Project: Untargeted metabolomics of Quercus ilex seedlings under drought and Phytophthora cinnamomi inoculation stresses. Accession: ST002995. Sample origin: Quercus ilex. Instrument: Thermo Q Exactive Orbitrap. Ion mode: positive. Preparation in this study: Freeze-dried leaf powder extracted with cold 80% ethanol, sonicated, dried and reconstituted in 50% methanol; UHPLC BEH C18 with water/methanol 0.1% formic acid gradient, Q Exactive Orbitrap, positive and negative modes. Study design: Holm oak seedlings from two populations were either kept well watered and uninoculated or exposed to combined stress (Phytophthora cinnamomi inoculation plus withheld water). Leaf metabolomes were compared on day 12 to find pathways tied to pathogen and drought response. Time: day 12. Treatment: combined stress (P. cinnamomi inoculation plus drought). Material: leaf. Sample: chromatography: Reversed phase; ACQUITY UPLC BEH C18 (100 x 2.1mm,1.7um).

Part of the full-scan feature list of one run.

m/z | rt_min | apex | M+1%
125.0708 | 0.50 | 2.4e6 | -
242.1017 | 0.50 | 2.4e6 | -
162.1233 | 0.50 | 2.3e6 | -
176.1278 | 0.50 | 2.3e6 | -
190.1070 | 0.50 | 2.2e6 | -
262.0917 | 0.50 | 2.2e6 | -
265.0913 | 0.50 | 1.9e6 | -
189.0501 | 0.50 | 1.9e6 | -
232.1175 | 0.50 | 1.8e6 | -
192.0499 | 0.50 | 1.7e6 | -
298.1313 | 0.50 | 1.7e6 | -
303.0130 | 0.50 | 1.7e6 | -
71.0489 | 0.50 | 1.6e6 | -
177.0389 | 0.50 | 1.5e6 | -
299.1334 | 0.50 | 1.5e6 | -
172.0965 | 0.50 | 1.5e6 | -
359.1000 | 0.50 | 1.4e6 | -
227.0580 | 0.50 | 1.4e6 | -
219.1335 | 0.50 | 1.3e6 | -
149.0805 | 0.50 | 7.4e6 | -
162.0757 | 0.50 | 6.4e6 | -
183.0682 | 0.50 | 6.0e6 | -
220.1175 | 0.50 | 3.7e6 | -
241.0737 | 0.50 | 3.5e6 | -
189.1231 | 0.50 | 2.8e6 | -
158.1536 | 0.50 | 2.5e6 | -
935.0767 | 0.50 | 1.8e6 | 37
315.0706 | 0.50 | 1.7e6 | -
335.0390 | 0.50 | 1.6e6 | -
124.0754 | 0.50 | 1.5e6 | -
118.1222 | 0.50 | 1.4e6 | -
115.0752 | 0.50 | 1.3e6 | -
181.0525 | 0.50 | 1.3e6 | -
143.0700 | 0.51 | 4.5e6 | -
289.0686 | 0.51 | 3.4e6 | -
109.0647 | 0.51 | 2.0e6 | -
291.0842 | 0.51 | 1.1e7 | 13
133.0492 | 0.51 | 4.5e6 | -
125.0231 | 0.51 | 2.4e6 | -
153.0577 | 0.51 | 1.4e6 | -
649.2178 | 0.51 | 1.3e6 | -
262.1280 | 0.52 | 5.9e6 | -
113.0343 | 0.52 | 4.7e6 | -
274.0917 | 0.52 | 4.1e6 | -
202.0707 | 0.52 | 3.8e6 | -
158.0809 | 0.52 | 3.1e6 | -
317.1338 | 0.52 | 1.6e6 | -
126.0548 | 0.52 | 1.3e6 | -
72.0806 | 0.52 | 1.1e7 | 6
173.0554 | 0.52 | 5.5e6 | -
298.1492 | 0.52 | 5.1e6 | -
172.0601 | 0.52 | 3.1e6 | -
131.0101 | 0.52 | 3.0e6 | -
128.0703 | 0.52 | 2.8e6 | -
153.0543 | 0.52 | 2.6e6 | -
226.1280 | 0.52 | 2.2e6 | -
245.0763 | 0.52 | 1.8e6 | -
250.1281 | 0.52 | 1.4e6 | -
282.1541 | 0.52 | 1.4e6 | -
310.1491 | 0.53 | 6.5e6 | 16
188.0914 | 0.53 | 6.2e6 | 8
340.1232 | 0.53 | 3.4e6 | -
595.1436 | 0.53 | 2.9e6 | 34
328.1596 | 0.53 | 1.9e6 | -
307.0801 | 0.53 | 1.9e6 | -
160.0601 | 0.53 | 1.8e6 | -
200.0549 | 0.53 | 1.7e6 | -
206.0655 | 0.53 | 1.6e6 | -
189.0866 | 0.53 | 1.4e6 | -
152.0564 | 0.53 | 1.3e6 | -
407.1153 | 0.54 | 7.6e6 | 17
138.0911 | 0.54 | 6.7e6 | 13
238.1280 | 0.54 | 4.0e6 | -
344.1334 | 0.54 | 3.7e6 | -
284.0985 | 0.54 | 2.6e6 | -
79.0210 | 0.54 | 1.4e6 | -
211.0634 | 0.54 | 1.8e6 | -
345.0794 | 0.55 | 3.0e6 | -
189.0726 | 0.55 | 2.0e6 | -
159.0624 | 0.55 | 5.3e6 | -
291.9871 | 0.55 | 2.1e6 | -
305.0843 | 0.56 | 2.4e6 | -
321.1151 | 0.56 | 1.4e6 | -
173.0414 | 0.57 | 1.6e6 | -
157.0104 | 0.57 | 1.2e7 | 5
322.1123 | 0.57 | 1.4e6 | -
321.9613 | 0.58 | 1.3e6 | -
89.0595 | 0.59 | 4.8e6 | -
233.9453 | 0.59 | 1.8e6 | -
139.0387 | 0.64 | 7.4e6 | -
185.0413 | 0.64 | 1.6e6 | -
123.0550 | 0.65 | 4.5e6 | 8
102.1275 | 0.65 | 2.2e6 | -
229.1543 | 0.65 | 4.7e6 | -
111.0231 | 0.65 | 1.6e6 | -
85.0646 | 0.67 | 3.7e6 | -
222.0604 | 0.67 | 1.3e6 | -
103.0751 | 0.68 | 1.8e6 | -
143.0676 | 0.69 | 4.3e6 | -
241.1542 | 0.69 | 2.2e6 | 11
